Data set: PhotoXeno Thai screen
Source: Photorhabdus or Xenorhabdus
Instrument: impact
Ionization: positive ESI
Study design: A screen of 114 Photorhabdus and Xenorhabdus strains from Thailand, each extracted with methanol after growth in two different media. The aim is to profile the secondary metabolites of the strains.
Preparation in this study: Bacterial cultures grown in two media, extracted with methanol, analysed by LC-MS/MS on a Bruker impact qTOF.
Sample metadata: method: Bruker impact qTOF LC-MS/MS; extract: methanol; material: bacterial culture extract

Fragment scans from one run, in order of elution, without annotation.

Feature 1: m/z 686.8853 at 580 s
100.111 2
196.133 2
196.155 2
197.139 2
214.143 4
227.178 2
253.153 2
271.170 3
326.243 8
340.261 9
341.265 3
342.238 14
343.242 4
370.231 3
384.250 2
439.324 2
442.208 2
453.344 2
454.348 2
455.322 5
456.328 3
483.321 2
499.171 2
560.379 3
566.452 2
568.397 3
569.406 2
583.329 2
647.362 2
655.887 2
664.871 3
665.375 2
676.356 2
678.915 2
679.420 2
686.891 100

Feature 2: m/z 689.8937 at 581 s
210.147 3
253.154 6
267.169 3
271.166 3
326.244 5
327.246 2
340.260 8
342.238 11
343.243 3
370.235 5
384.244 2
416.213 2
416.242 2
422.225 3
441.710 2
453.342 4
455.323 5
538.382 2
556.345 3
560.377 4
561.381 2
561.409 3
566.428 2
568.406 4
580.338 3
668.385 3
672.360 3
672.862 2
679.389 3
685.867 2
686.891 89
687.085 2
687.395 58
687.897 24
688.392 8
689.900 100

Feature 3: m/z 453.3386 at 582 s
100.110 17
114.091 12
120.080 12
142.086 28
156.107 6
184.206 10
185.166 23
187.144 9
196.136 6
199.177 5
213.160 7
227.177 17
233.172 7
245.186 5
276.707 14
277.211 8
283.716 17
284.218 6
290.725 10
311.258 100
312.259 14
325.283 6
326.241 26
327.245 6
333.250 13
333.757 5
340.257 20
341.257 5
367.141 5
378.158 8
396.800 12
397.299 9
439.334 8
450.695 11
451.692 12
453.343 26

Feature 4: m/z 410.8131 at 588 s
100.110 9
101.005 2
107.085 3
119.085 100
119.127 3
120.087 5
132.101 2
133.064 5
135.080 13
142.084 3
156.101 5
168.171 2
218.098 3
227.177 5
234.183 2
245.083 2
274.188 3
277.714 3
290.728 6
291.225 2
298.275 5
306.684 2
326.247 2
331.192 2
340.256 7
340.281 3
347.272 4
347.768 2
354.274 15
354.739 2
358.240 3
374.221 3
379.222 2
390.035 2
405.296 2
408.273 3

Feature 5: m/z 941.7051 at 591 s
100.111 26
101.114 2
142.086 4
156.101 3
185.165 5
196.133 13
197.136 2
199.181 5
210.148 19
211.152 3
213.160 11
224.164 7
227.176 10
241.190 3
326.243 42
327.247 9
328.249 2
340.259 100
341.261 17
354.274 18
355.279 4
439.327 18
440.330 5
453.343 46
454.347 13
455.348 3
467.359 14
468.359 3
566.426 17
567.429 8
580.441 10
581.449 3
693.526 10
694.530 5
820.621 3
880.452 3

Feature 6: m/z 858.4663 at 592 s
120.080 40
126.054 7
172.112 21
183.149 14
195.113 7
211.144 18
217.134 6
231.113 5
231.170 5
245.128 9
273.124 14
280.202 7
287.139 23
308.197 33
309.200 8
328.223 20
342.238 15
392.196 6
406.212 9
407.265 20
420.191 9
421.280 16
425.275 100
426.279 23
434.207 8
439.291 88
440.294 21
572.344 5
586.360 5
637.370 10
651.384 7
655.379 7
669.395 7
830.476 12
831.479 7
858.469 39

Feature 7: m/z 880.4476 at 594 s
348.189 1
399.180 1
399.683 1
425.274 2
426.277 1
428.194 1
447.257 2
448.259 1
448.716 5
449.217 2
449.718 1
456.702 1
495.256 1
594.325 1
668.304 1
735.380 1
781.385 6
782.390 3
783.391 1
877.947 1
880.450 100

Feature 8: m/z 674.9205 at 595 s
129.100 7
143.117 11
171.114 8
186.149 12
196.133 19
201.123 15
214.143 33
253.155 15
267.170 65
268.171 10
270.180 9
271.165 11
285.180 45
326.244 65
327.245 11
342.240 11
343.197 10
356.253 27
370.233 39
371.236 13
384.248 100
385.252 29
411.260 9
439.326 27
440.333 9
483.316 62
483.365 7
484.321 13
497.328 10
498.337 7
568.356 20
568.855 16
572.344 9
596.396 11
665.919 7
674.927 10

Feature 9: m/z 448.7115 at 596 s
99.093 1
120.080 2
176.105 1
201.124 1
203.129 1
213.164 1
241.160 1
287.139 1
311.258 2
320.134 1
333.143 2
342.147 2
343.140 5
352.157 1
367.174 3
376.179 11
376.679 5
377.180 1
380.739 1
390.177 1
390.681 1
392.684 1
399.181 22
399.221 1
399.683 10
400.185 4
400.685 1
405.710 1
419.713 1
434.716 2
439.712 2
440.209 1
441.723 1
442.219 1
446.351 1
448.716 100

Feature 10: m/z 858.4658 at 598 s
120.080 14
126.054 3
172.112 9
176.107 3
183.149 5
195.113 3
211.144 8
217.134 3
231.170 2
245.128 4
280.202 3
287.139 17
288.142 3
305.150 4
308.197 15
309.200 3
328.223 14
379.270 4
406.212 7
407.265 23
408.268 5
425.275 100
426.278 22
427.279 3
434.207 8
439.291 3
452.218 4
531.260 2
572.343 6
637.369 12
638.372 4
655.379 9
656.383 3
830.476 6
831.479 3
858.469 25

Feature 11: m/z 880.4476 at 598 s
120.079 1
348.192 1
399.181 1
425.277 2
428.195 1
447.256 3
448.261 1
448.714 3
449.217 2
495.260 1
594.325 1
595.328 1
668.302 1
677.359 1
735.385 1
781.385 6
782.388 2
783.394 1
880.451 100

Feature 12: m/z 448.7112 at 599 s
120.085 3
129.102 3
142.085 2
164.129 2
173.131 2
175.033 3
219.207 2
227.176 3
245.186 3
276.711 2
294.272 2
311.258 3
311.690 2
316.140 2
340.174 2
342.151 3
343.143 3
367.178 2
367.666 2
368.791 2
376.179 8
376.680 7
377.176 2
378.158 2
390.174 4
391.346 3
399.182 20
399.682 12
419.708 2
423.284 2
436.345 2
439.658 2
445.308 2
445.350 2
445.687 2
448.715 100
